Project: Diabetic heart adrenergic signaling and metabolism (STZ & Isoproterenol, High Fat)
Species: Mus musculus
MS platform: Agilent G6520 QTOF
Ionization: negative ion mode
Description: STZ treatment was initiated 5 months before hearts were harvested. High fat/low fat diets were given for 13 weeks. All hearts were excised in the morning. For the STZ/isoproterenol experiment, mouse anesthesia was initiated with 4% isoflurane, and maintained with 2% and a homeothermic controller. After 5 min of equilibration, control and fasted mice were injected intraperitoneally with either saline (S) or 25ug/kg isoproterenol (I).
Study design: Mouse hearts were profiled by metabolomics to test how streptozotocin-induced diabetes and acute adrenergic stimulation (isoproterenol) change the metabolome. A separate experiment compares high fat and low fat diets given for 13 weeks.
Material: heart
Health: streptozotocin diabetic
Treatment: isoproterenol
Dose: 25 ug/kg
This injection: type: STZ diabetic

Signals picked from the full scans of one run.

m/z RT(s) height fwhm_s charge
249.024 727 9.0e2 12 -
790.511 727 8.5e2 11 -
288.791 728 8.6e2 9 -
188.891 728 8.1e2 5 -
204.902 729 3.4e3 131 -
233.035 729 1.4e3 10 -
209.054 729 1.2e3 8 -
214.861 729 1.1e3 8 -
198.887 729 9.2e2 24 -
180.943 729 8.8e2 7 -
209.058 730 9.3e2 7 -
75.003 730 8.6e2 11 -
968.513 730 8.1e2 57 -
278.044 731 2.6e3 6 -
192.976 731 2.3e3 7 -
194.973 731 1.0e3 7 -
238.992 731 1.0e3 10 -
405.140 731 9.7e2 17 -
89.018 731 8.7e2 7 -
380.070 732 1.5e3 8 -
208.950 732 1.1e3 8 -
117.009 732 1.0e3 8 -
380.075 733 1.1e3 12 -
203.092 735 4.5e3 13 1
225.081 735 2.3e3 9 -
241.047 736 1.9e3 14 -
370.735 736 8.0e2 9 -
154.934 737 1.9e3 11 -
196.897 737 9.0e2 15 -
155.038 737 8.7e2 11 -
296.804 738 1.4e3 14 -
408.733 738 8.1e2 10 -
214.858 739 1.1e3 50 -
280.830 739 1.0e3 32 -
519.090 739 9.2e2 66 1
230.830 740 1.2e3 12 -
191.046 740 1.0e3 9 -
270.826 740 8.5e2 12 -
216.086 741 1.4e3 8 -
288.788 741 1.1e3 14 -
110.892 742 3.1e3 112 -
334.802 742 1.0e3 20 -
326.831 742 8.3e2 30 -
378.087 743 1.4e3 10 -
282.987 743 1.3e3 9 -
170.997 743 1.3e3 7 -
282.238 743 8.4e2 25 -
252.053 744 2.9e3 43 -
230.904 744 9.2e2 9 -
302.766 744 7.9e2 15 -
896.567 745 8.0e2 17 -
437.059 746 8.8e2 24 -
181.018 747 4.1e3 42 -
247.030 747 1.5e3 33 -
280.223 748 1.5e3 100 -
635.184 748 1.1e3 78 -
139.042 748 8.4e2 7 -
961.442 748 8.2e2 73 -
959.446 749 1.2e3 100 -
249.017 749 8.3e2 36 -
488.244 749 8.2e2 13 -
818.540 750 1.1e3 62 1
334.805 750 9.2e2 12 -
374.758 750 8.3e2 11 -
308.029 751 3.8e3 9 -
344.004 751 2.7e3 10 -
203.963 751 2.5e3 11 -
384.020 751 2.3e3 13 1
187.989 751 2.1e3 8 -
419.920 751 1.1e3 12 -
573.111 751 1.1e3 10 -
233.973 752 3.3e3 9 -
487.256 752 1.3e3 15 -
346.002 752 1.2e3 11 -
325.009 752 1.1e3 10 -
611.057 752 9.4e2 7 -
94.974 752 9.2e2 37 -
168.006 753 1.1e3 11 -
215.021 753 1.1e3 28 -
217.998 753 9.8e2 12 -
417.930 753 9.7e2 12 -
611.064 753 9.6e2 8 -
151.996 754 9.1e2 9 -
307.051 755 1.3e3 11 -
487.262 755 1.2e3 89 -
270.831 755 1.1e3 4 -
307.053 756 1.3e3 7 -
421.209 756 8.9e2 26 -
502.232 756 8.6e2 18 -
345.075 756 8.2e2 12 -
180.943 757 9.3e2 9 -
225.087 758 2.5e3 27 -
750.515 758 8.2e2 63 -
503.255 759 8.6e2 13 -
165.031 760 3.1e3 11 -
248.961 760 1.1e3 90 -
286.795 760 1.1e3 34 -
112.889 760 8.7e2 28 -
214.859 761 1.1e3 45 -
336.794 761 1.0e3 50 -
861.505 761 8.7e2 60 -
111.012 763 1.3e3 14 -
302.766 763 8.7e2 73 -
228.836 764 1.6e3 33 -
342.810 764 1.6e3 88 -
304.764 764 9.9e2 67 -
173.097 764 9.1e2 9 -
287.040 765 1.7e3 7 -
230.833 765 1.6e3 78 -
260.867 765 1.3e3 80 -
252.055 765 1.2e3 16 -
230.900 765 1.1e3 36 -
790.517 765 9.3e2 21 -
334.807 766 1.4e3 9 -
270.834 766 1.3e3 8 -
247.029 766 1.1e3 14 -
288.793 766 9.0e2 8 -
862.517 766 8.1e2 7 -
923.473 766 8.1e2 58 -
156.981 767 3.4e3 72 -
296.804 767 2.2e3 43 -
416.742 767 1.1e3 84 -
960.457 767 7.9e2 15 -
276.840 768 2.9e3 79 -
180.941 768 1.2e3 45 -
441.114 769 3.5e3 120 -
308.085 769 2.3e3 11 -
864.537 769 1.0e3 84 -
529.269 769 9.7e2 67 -
790.499 769 8.1e2 28 -
278.834 770 2.3e3 109 -
374.761 770 1.2e3 8 -
173.093 770 1.1e3 5 -
282.236 771 1.0e3 23 -
131.074 771 9.4e2 25 -
230.899 771 8.6e2 23 -
172.993 772 1.4e3 10 -
405.140 772 1.2e3 47 -
354.762 772 8.7e2 55 -
358.784 773 2.1e3 72 -
172.990 773 1.6e3 12 -
196.912 773 1.4e3 28 -
370.737 773 1.2e3 36 -
288.790 773 8.7e2 10 -
282.239 774 1.1e3 41 -
154.053 774 9.7e2 32 -
176.035 775 9.2e2 42 -
334.806 775 8.9e2 12 -
490.677 775 8.6e2 40 -
352.767 776 1.5e3 64 -
72.965 776 1.4e3 83 -
280.831 776 1.1e3 32 -
414.748 776 8.9e2 59 -
290.074 777 3.2e3 9 -
432.716 777 1.3e3 40 -
325.015 777 8.8e2 12 -
212.863 778 1.4e3 108 -
461.252 779 9.5e2 53 -
386.710 779 8.9e2 19 -
195.040 780 4.3e3 18 -
350.771 780 1.5e3 94 -
270.835 780 1.0e3 14 -
503.257 780 8.0e2 22 -
108.895 781 4.1e3 112 -
114.973 781 1.5e3 96 -
862.442 781 1.1e3 19 -
336.800 781 1.0e3 42 -
294.807 782 3.7e3 98 -
188.894 782 1.4e3 90 -
192.946 782 1.2e3 58 -
370.741 782 9.7e2 10 -
215.021 782 9.4e2 24 -
156.904 783 1.6e3 85 -
312.779 783 1.6e3 78 -
249.019 783 8.9e2 9 -
292.814 784 2.2e3 82 -
116.958 784 2.1e3 90 -
442.117 786 1.4e3 99 -
366.743 786 1.1e3 51 -
222.875 787 1.9e3 96 -
270.832 787 1.0e3 8 -
180.942 787 9.3e2 36 -
374.758 789 1.4e3 29 -
834.501 789 1.1e3 124 -
288.792 789 9.5e2 25 -
368.740 790 1.7e3 87 -
114.919 790 1.6e3 79 -
228.836 790 1.5e3 54 -
405.138 790 1.1e3 14 -
334.804 791 9.1e2 15 -
310.781 793 2.5e3 71 -
374.756 793 1.2e3 11 -
307.101 793 1.2e3 12 -
515.261 793 8.3e2 16 -
366.745 794 1.1e3 37 -
260.103 795 1.6e3 10 -
117.011 795 1.6e3 13 -
352.770 795 1.1e3 7 -
247.029 795 1.1e3 41 -
360.781 795 8.1e2 25 -
